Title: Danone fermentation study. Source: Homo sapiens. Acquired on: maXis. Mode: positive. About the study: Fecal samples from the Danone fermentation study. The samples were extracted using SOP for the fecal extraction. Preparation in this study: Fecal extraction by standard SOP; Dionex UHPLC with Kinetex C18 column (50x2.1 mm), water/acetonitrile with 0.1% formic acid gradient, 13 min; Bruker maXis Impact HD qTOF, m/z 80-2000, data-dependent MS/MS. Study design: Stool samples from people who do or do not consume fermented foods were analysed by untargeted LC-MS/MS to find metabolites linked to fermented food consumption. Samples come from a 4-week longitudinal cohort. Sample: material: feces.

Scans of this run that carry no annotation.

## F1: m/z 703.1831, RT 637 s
699.9795=40.5
679.4590=82.6
622.4277=37.2
621.4225=55.4
563.3792=39.3
525.3505=58.8
505.3378=53.0
496.8317=36.3
496.3315=87.2
467.3096=56.3
447.2916=73.0
438.7918=38.4
438.2880=34.6
409.2688=41.4
389.2512=54.4
365.1354=82.6
363.9157=34.2
325.2214=38.1
305.8736=70.2
273.1896=31.9
267.1762=58.3
247.8302=58.3
233.1759=41.4
175.1334=49.1
157.1225=58.2
117.0915=100.0
101.0954=43.5
99.0808=47.4

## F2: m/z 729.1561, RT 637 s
727.6275=6.1
727.4675=59.0
726.8424=6.1
726.7999=5.8
726.5865=8.6
726.5009=13.6
726.2513=8.4
726.1620=32.9
726.0425=6.5
725.8248=59.1
725.6634=6.0
725.4896=89.2
725.1509=36.7
709.3416=5.8
707.8206=9.6
707.7689=7.5
707.5055=17.7
707.1605=32.3
706.8222=49.9
706.4870=76.6
706.1523=51.6
705.4749=6.0
704.4565=9.6
687.4440=9.0
686.4445=55.9
685.4382=100.0
117.0908=7.1
87.0451=9.6

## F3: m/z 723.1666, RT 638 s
723.1650=70.3
721.5878=19.4
721.5011=49.2
720.8072=12.1
720.4870=39.4
720.1324=11.7
719.8361=12.8
719.5858=11.9
719.4971=12.4
706.4860=28.6
706.1564=18.8
703.4550=12.8
686.4469=54.0
685.4389=100.0
646.9220=12.6
620.4062=12.4
551.3246=13.5
337.1065=12.6
287.1815=23.1
200.1206=24.7
117.0926=11.0
87.0446=44.4

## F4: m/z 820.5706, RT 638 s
818.9264=47.2
818.6903=42.3
818.6564=28.2
818.5890=46.6
818.2383=45.4
817.0762=26.4
816.5523=35.6
814.9028=45.4
812.5067=27.0
811.4486=23.9
803.5635=76.1
803.2344=43.6
802.8940=47.2
733.9142=24.5
707.1586=31.3
706.8196=28.8
688.6273=25.1
591.3705=32.5
417.2485=27.6
337.0968=27.6
229.1385=32.5
203.1261=24.5
200.1196=36.2
164.1213=25.1
117.0949=27.0
87.0449=100.0
81.0294=30.7

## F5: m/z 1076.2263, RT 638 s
1076.2323=100.0
1074.6150=5.9
1074.2535=14.0
1073.7833=9.6
1073.7228=8.8
1073.2445=15.7
1071.7924=8.8
1069.0203=8.6
1053.7372=11.7
1053.2246=7.1
1049.2299=9.2
1048.2294=14.0
1047.7509=7.7
1027.7416=8.6
989.4044=7.5
895.5945=6.9
893.6381=7.3
765.4752=5.9
707.4530=6.3
576.4321=6.3
575.2842=6.3
475.2829=5.6
357.1893=5.6
342.2006=5.9
338.1049=10.9
200.1072=6.7
178.0728=9.8
87.0425=14.8

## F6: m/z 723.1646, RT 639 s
723.1625=57.8
721.6037=12.1
721.5004=33.1
720.9889=10.2
720.5839=11.9
720.4861=17.7
720.1457=12.3
719.5952=25.4
719.5425=12.5
709.4838=11.9
706.1447=16.4
686.4385=35.5
685.4329=100.0
663.4579=13.9
587.5468=11.2
563.8922=11.0
389.2564=12.5
337.1007=14.1
322.2021=10.2
87.0444=33.1
81.0313=20.6

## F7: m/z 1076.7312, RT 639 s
1076.7424=100.0
1074.7637=15.5
1074.2578=14.1
1073.7513=36.1
1073.2512=27.6
1073.1779=9.7
1069.1366=6.6
1052.7130=5.6
1048.2476=14.5
1048.2058=10.5
1047.7312=16.1
1043.9742=6.6
995.6628=6.5
988.6624=8.7
911.5918=6.5
899.2411=5.2
766.7964=10.1
747.5084=6.0
729.9600=6.5
717.4893=7.1
621.4304=6.0
602.0441=5.4
418.2545=6.0
366.9667=7.7
338.8123=5.2
337.1073=6.0
312.1911=6.5
87.0459=5.2

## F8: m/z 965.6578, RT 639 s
965.6654=100.0
963.6960=24.5
963.2004=19.2
963.0023=8.0
962.6693=13.3
962.6168=8.5
961.7247=22.3
961.6595=13.6
961.1169=9.3
961.0245=7.4
943.6793=9.6
942.6660=11.2
942.1553=9.0
921.5374=8.2
864.5786=9.6
803.2026=13.0
793.4907=9.0
680.4663=8.2
653.4437=7.4
610.0836=8.0
600.4233=9.3
560.5537=12.2
487.3209=8.5
453.4130=7.4
371.2461=10.4
350.9479=7.7
310.2043=9.0
226.9184=7.2

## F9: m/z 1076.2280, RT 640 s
1076.2292=100.0
1074.4661=3.5
1074.2542=13.9
1073.7466=25.9
1073.2532=13.5
1073.1960=4.1
1053.7111=4.3
1053.1945=4.0
1052.7273=3.6
1048.7388=3.0
1048.2222=9.6
1047.7180=5.3
939.6191=3.1
939.1797=3.6
905.8834=3.4
845.9625=3.1
677.4767=3.0
666.8574=3.1
525.0310=4.0
474.2802=2.9
385.2412=3.1
330.9369=3.2
284.1993=2.8
200.1138=5.5
102.0796=2.8
87.0453=11.8
81.0666=2.9
81.0306=3.0

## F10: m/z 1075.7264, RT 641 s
1075.7272=100.0
1074.1278=3.2
1073.7461=34.2
1073.2427=20.3
1072.8319=4.4
1072.5830=4.0
1061.1490=3.2
1054.7244=4.6
1053.7197=4.6
1053.2046=3.7
1052.7135=3.7
1048.2227=5.0
1029.7302=3.4
1003.2869=4.4
989.6752=3.2
916.1755=3.6
861.2623=3.4
803.5487=3.1
765.4969=3.1
364.2285=3.3
337.1107=4.4
335.1422=3.6
241.1002=3.5
233.1757=3.9
224.1470=3.2
157.1258=4.1
87.0434=7.5
81.0309=4.5

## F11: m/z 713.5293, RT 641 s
711.5704=8.2
711.5325=9.7
711.4865=14.0
711.1453=17.8
710.5677=9.9
710.4922=8.5
710.2375=9.3
709.4916=9.3
687.4688=6.3
680.7214=7.8
679.5070=6.8
647.5490=9.9
646.5463=43.3
645.5457=100.0
595.8857=6.1
507.0146=6.1
448.2934=10.2
397.2691=10.4
367.1352=8.2
365.1368=9.9
337.1103=6.6
315.1944=8.2
302.2032=10.4
291.1983=7.4
233.1758=8.5
176.1407=9.3
157.1209=6.8
87.0417=13.5

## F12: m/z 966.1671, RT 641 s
966.1531=100.0
964.1899=11.7
963.6976=21.4
963.1750=26.9
962.2938=8.6
961.6675=22.5
958.6199=8.6
944.6664=7.8
943.6595=8.4
943.1512=9.9
942.6520=22.7
937.2791=7.3
930.6273=7.1
922.3547=7.6
921.6120=12.0
872.8195=7.3
858.4519=9.9
816.5242=7.1
720.4924=9.1
592.9707=7.3
581.3155=8.1
553.4686=7.1
385.2581=8.1
362.2426=7.8
359.0764=7.6
310.8961=7.1
255.1511=6.8
87.0419=8.4

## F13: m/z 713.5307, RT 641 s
713.5230=9.8
711.8119=20.8
711.4713=31.8
711.0404=7.0
710.9987=11.0
710.8008=14.7
710.6367=6.7
710.1565=6.8
709.7355=5.8
709.5869=9.7
708.8526=6.8
677.5340=6.2
648.5598=8.3
647.5634=9.0
646.5457=53.2
646.4993=5.7
645.5472=100.0
603.4161=5.7
364.2460=6.0
362.2779=7.3
337.1136=5.7
316.2085=10.2
257.1604=5.7
247.1534=5.7
233.1766=8.2
117.0883=14.2
90.9755=8.3
81.0316=11.0

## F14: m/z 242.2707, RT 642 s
175.0398=34.2
174.9972=14.9
113.1363=16.7
85.1013=100.0

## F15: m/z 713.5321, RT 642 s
711.6008=11.3
711.5488=10.7
711.4532=22.0
710.7792=9.5
710.4968=25.8
709.9888=11.3
709.7418=33.5
709.4933=10.4
679.7161=9.2
670.9914=11.3
647.5388=13.6
646.5427=47.2
645.5422=100.0
621.4109=10.7
495.3260=9.5
438.2746=10.7
378.7874=11.6
345.2193=8.9
337.1194=11.6
326.9441=11.0
267.8399=8.9
267.1855=11.3
135.1059=9.2
117.0907=33.8
115.0795=9.8
99.0766=16.0
87.0444=25.5
81.0306=12.8

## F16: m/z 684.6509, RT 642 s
684.6453=100.0
683.0016=15.0
682.4330=15.0
681.7255=18.2
681.5656=28.3
681.4834=17.7
681.4323=20.3
681.2465=25.1
680.9697=98.9
667.6423=34.8
666.5836=15.0
603.4322=24.1
484.9676=14.4
403.2570=36.4
367.1391=24.1
366.1353=67.4
365.1370=40.6
343.2199=16.0
339.1094=19.8
337.1049=20.8
300.2928=16.0
282.2890=35.8
282.2579=14.4
265.2672=32.1
244.1648=14.4
128.1367=17.1
99.1137=15.5
81.0325=16.6

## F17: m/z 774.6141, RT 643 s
772.5822=4.2
772.0289=7.8
771.6221=4.5
770.6828=5.0
770.5350=3.6
770.4963=3.8
748.4847=3.4
729.6001=5.0
728.6140=3.5
725.9114=3.8
725.1415=6.4
724.7726=3.9
708.6388=10.9
707.6388=40.3
706.6318=100.0
706.5587=8.6
706.4760=4.5
706.3970=3.5
698.9410=5.2
646.5557=3.9
463.5551=3.8
389.2827=3.5
337.1021=4.5
322.2076=3.8
267.1828=4.2
226.9541=6.8
157.1220=4.4
101.0752=3.4

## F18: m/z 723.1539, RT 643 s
723.1527=43.5
721.5040=34.8
709.8283=17.6
706.1524=15.9
686.4349=27.1
685.4341=100.0
679.4691=18.6
621.4195=15.9
502.3204=14.2
488.3232=14.2
447.2921=14.5
438.2872=19.6
389.2589=19.1
294.2045=14.5
287.1882=15.0
261.1706=17.4
244.1626=17.2
233.1756=23.4
229.1390=16.4
175.1353=18.6
117.0911=15.7
87.0438=72.0
81.0306=14.5

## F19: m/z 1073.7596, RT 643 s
1073.7544=100.0
1071.2695=17.5
1070.7454=16.8
1054.2267=16.1
1053.2561=12.4
1053.2012=10.3
1052.7229=20.6
1018.6862=9.3
1018.6335=10.7
1001.1913=12.4
996.6471=11.3
995.2048=15.5
872.5115=10.0
841.5502=13.8
803.2527=11.0
794.5308=9.6
715.7720=9.6
707.5180=9.3
451.7804=11.0
417.2442=15.5
372.2644=8.9
360.2602=10.0
319.2109=9.6
206.1395=10.7
203.1361=21.7
157.1032=9.6
87.0441=66.0
81.0305=14.8

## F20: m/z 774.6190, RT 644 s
772.5247=4.6
772.3568=3.9
771.5057=3.8
744.8244=3.8
739.9381=4.3
733.9179=5.6
729.5543=4.5
728.5883=6.0
726.1993=4.5
724.8132=4.0
709.6566=4.0
708.6377=16.5
707.6413=58.1
706.6323=100.0
706.5461=3.5
679.4858=5.9
645.7558=4.6
626.2675=4.4
612.4104=3.9
586.3975=3.4
503.3672=3.5
467.3015=3.8
454.3387=4.8
380.2435=3.5
337.1077=4.2
316.2076=4.0
244.1637=3.7
131.0275=4.3

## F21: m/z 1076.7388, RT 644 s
1076.7352=100.0
1074.8260=2.9
1074.7573=6.9
1074.5546=4.6
1074.2598=14.0
1074.1676=2.8
1073.7408=22.5
1073.2485=13.4
1073.1957=5.1
1054.7065=3.2
1053.7699=3.1
1053.7023=3.5
1053.2214=7.7
1052.7161=4.8
1047.7399=3.3
1039.7340=2.8
1039.3990=2.9
1001.7390=2.9
997.7111=2.6
911.6155=5.9
796.5509=3.2
679.4272=4.3
258.1685=2.7
254.1556=3.1
203.1259=3.1
200.1232=2.7
171.1058=2.5
87.0435=12.9

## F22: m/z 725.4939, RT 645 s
725.4919=100.0
723.8274=12.9
723.4996=12.6
723.1529=8.5
709.7936=2.5
706.4825=3.6
686.4484=6.7
685.4366=15.6
679.4664=6.1
496.3268=2.7
389.2587=2.6
322.2055=2.3
313.1949=2.9
287.1819=2.3
267.1776=3.1
233.1734=5.6
229.1415=3.3
200.1221=5.3
186.1236=3.5
175.1326=8.7
117.0922=5.5
87.0431=9.0
81.0319=3.4

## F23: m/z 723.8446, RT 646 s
723.8399=74.6
722.1684=17.2
721.5070=30.4
721.4475=24.7
686.4401=44.7
685.4318=100.0
679.4557=16.5
503.3221=16.7
496.3336=22.6
331.2209=16.5
305.8700=20.9
267.1739=35.8
258.1644=40.9
233.1692=22.1
200.1222=24.9
175.1321=29.9
117.0904=18.6
101.0950=17.6
87.0404=42.8

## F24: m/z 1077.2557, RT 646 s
1077.2493=94.8
1075.7206=100.0
1075.6147=7.1
1075.2653=6.9
1075.0321=3.8
1074.7692=6.4
1074.6874=4.4
1074.3867=5.1
1074.2578=10.3
1074.0822=2.9
1073.7491=33.0
1073.4039=3.4
1073.2393=11.5
1072.7573=3.1
1066.8385=3.1
1053.2252=5.9
1048.2080=3.2
946.4382=4.0
872.5711=3.3
650.4232=3.2
457.2880=2.8
337.1057=3.2
313.1904=3.1
287.1867=3.1
241.1367=2.9
185.1198=3.0
175.1329=3.9
87.0439=12.0

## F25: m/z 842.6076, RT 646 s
841.0849=26.4
840.9066=31.6
839.6945=6.0
839.6366=8.9
838.6888=6.7
834.1258=6.3
822.5729=8.2
822.2198=7.7
821.5596=9.8
821.0652=8.4
804.5859=6.5
709.5344=6.2
709.1066=5.5
708.6429=13.7
707.6400=65.5
707.1511=5.8
706.6345=100.0
674.4397=5.3
570.1541=7.0
563.4022=9.6
560.3238=5.1
508.3286=5.7
366.1405=5.5
359.2087=6.3
323.0502=6.5
316.7068=6.5
313.1957=5.1
87.0433=11.5

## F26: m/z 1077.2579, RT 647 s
1077.2430=100.0
1075.7343=76.0
1075.4139=4.4
1075.2656=7.2
1075.1887=3.3
1074.7529=9.7
1074.2850=7.5
1074.2456=8.0
1074.0046=3.1
1073.7554=8.3
1073.7125=9.7
1073.2462=11.5
1053.6969=3.4
1053.2228=4.0
1052.7241=3.5
1047.2333=3.8
1030.2327=3.1
990.9819=3.1
900.3067=4.1
795.5728=4.2
795.3353=3.4
737.5105=3.0
725.5062=3.0
621.4189=3.1
503.8235=2.9
475.2921=3.6
117.1033=3.0
87.0427=2.9

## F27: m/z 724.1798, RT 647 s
724.1771=100.0
722.5087=21.5
721.8417=20.2
721.5042=21.8
719.1659=16.6
718.8345=22.6
718.5047=24.7
718.1566=18.6
686.4465=17.8
685.4327=72.1
679.4662=21.7
621.4221=23.3
467.3169=15.1
447.2943=18.3
325.2220=25.6
306.2114=18.2
258.1632=21.3
247.8348=20.2
233.1765=21.5
215.1469=25.0
186.1257=21.7
117.0904=31.5
99.0794=32.6
87.0434=44.9

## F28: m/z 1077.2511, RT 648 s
1077.2501=100.0
1075.7229=68.1
1075.5974=2.3
1075.2646=7.5
1074.7562=15.6
1074.6293=2.8
1074.4133=2.2
1074.2738=17.1
1074.1575=2.3
1073.7386=6.4
1073.2450=5.6
1072.9607=2.5
1068.5851=2.2
1052.7462=3.3
1047.2466=3.3
1028.1510=2.6
979.0119=2.2
968.6185=2.2
894.5655=2.3
738.4991=2.3
589.8878=2.2
403.8968=2.3
400.2653=2.3
342.1912=2.2
290.9689=2.5
194.9628=2.3
175.1298=2.2
87.0438=6.2

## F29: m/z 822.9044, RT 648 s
822.9030=100.0
821.3680=8.3
821.2488=34.2
821.0573=19.5
820.9142=18.8
820.5654=63.7
820.4463=7.1
820.2298=23.8
819.9070=18.7
806.2269=7.4
803.5530=10.2
803.2070=22.5
802.8215=10.2
795.5433=6.9
795.5173=7.8
785.5181=7.6
737.5092=7.9
670.4453=7.4
554.3636=9.1
553.8587=8.9
466.4233=7.3
447.2889=8.1
413.2740=7.9
409.7711=6.9
380.2497=8.3
313.2407=6.8
226.9499=7.8
87.0422=8.4

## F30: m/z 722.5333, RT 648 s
720.4974=46.9
719.4822=56.7
718.5063=37.1
686.4261=39.3
685.4304=91.1
680.4528=37.9
679.4575=42.0
525.3492=51.3
496.3313=57.6
467.3068=93.8
447.3035=43.3
438.2871=90.2
409.2675=36.6
389.2485=43.3
363.9130=38.8
325.2173=46.4
295.8593=32.6
273.1853=39.3
267.1777=68.3
186.1267=80.8
175.1300=39.3
157.1238=42.4
117.0904=100.0
99.0816=46.4
87.0443=86.2
81.0334=54.9
